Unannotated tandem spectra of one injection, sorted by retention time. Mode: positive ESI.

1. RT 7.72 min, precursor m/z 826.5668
826.573  1000, 767.497  223, 184.072  158, 643.559  23, 162.954  21, 185.076  10

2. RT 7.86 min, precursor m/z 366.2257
88.112  1000, 88.076  486, 366.226  186

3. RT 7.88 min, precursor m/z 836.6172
777.594  1000, 653.602  531, 184.072  101, 776.593  98, 652.599  80

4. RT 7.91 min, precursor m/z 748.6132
748.618  1000, 607.564  394, 184.072  243

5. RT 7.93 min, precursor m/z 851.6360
851.640  1000, 792.567  192, 652.598  114, 776.589  94, 835.666  46, 668.573  18, 848.894  13, 162.955  12

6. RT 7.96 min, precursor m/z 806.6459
806.644  1000, 184.071  88, 747.489  31, 623.497  26, 747.524  19, 604.601  16, 777.104  14, 747.615  13, 586.591  10, 601.515  9,
804.022  8, 747.594  8, 804.538  6, 748.613  6, 623.617  5

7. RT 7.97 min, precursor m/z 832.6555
832.659  1000, 773.508  244, 649.515  204, 774.636  40, 184.072  27, 803.116  25, 630.616  24, 803.616  21, 627.532  17, 146.980  15,
612.601  13

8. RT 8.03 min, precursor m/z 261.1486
98.975  1000, 159.030  523, 141.003  369, 99.979  317, 140.004  312, 160.036  303, 160.003  118, 219.055  46

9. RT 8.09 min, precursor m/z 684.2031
684.202  1000, 429.089  302, 341.017  181, 355.071  124, 221.084  63, 359.030  39, 281.052  34, 666.636  32, 207.031  23, 400.982  23,
295.104  19, 266.999  13

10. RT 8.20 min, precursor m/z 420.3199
420.318  1000, 411.313  299, 162.945  196, 264.267  126, 411.815  104, 325.039  84, 313.000  61, 240.031  48, 222.022  41, 262.979  33,
136.930  33, 180.955  32, 338.972  31, 184.072  23, 390.776  21, 362.375  20, 86.098  19, 355.087  16, 118.919  15, 288.198  15,
149.021  13, 256.963  13, 82.065  13, 150.025  13

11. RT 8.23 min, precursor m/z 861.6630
861.673  1000, 823.668  142, 802.608  120, 831.650  94, 832.147  75, 824.666  59, 678.612  55, 764.588  47, 802.543  44, 802.109  25,
678.541  24, 640.598  22, 522.846  18, 184.071  12, 801.527  12, 542.329  11, 601.403  11, 835.667  10, 765.596  10, 803.686  9,
822.635  8, 820.651  8, 681.663  8, 699.663  8, 801.455  7, 801.701  7, 641.599  6, 219.173  6, 678.571  6, 776.596  6,
523.346  6, 840.587  6

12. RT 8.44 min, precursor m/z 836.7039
777.592  1000, 184.072  596, 653.600  564, 778.603  180, 652.599  78, 776.589  59, 654.613  59, 777.529  53

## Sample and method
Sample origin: Ovis aries
Treatment: gestational BPA
Dose: high
Material: plasma
Data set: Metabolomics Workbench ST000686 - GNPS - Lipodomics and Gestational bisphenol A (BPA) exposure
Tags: Metabolomics Workbench, ST000686, MS analysis
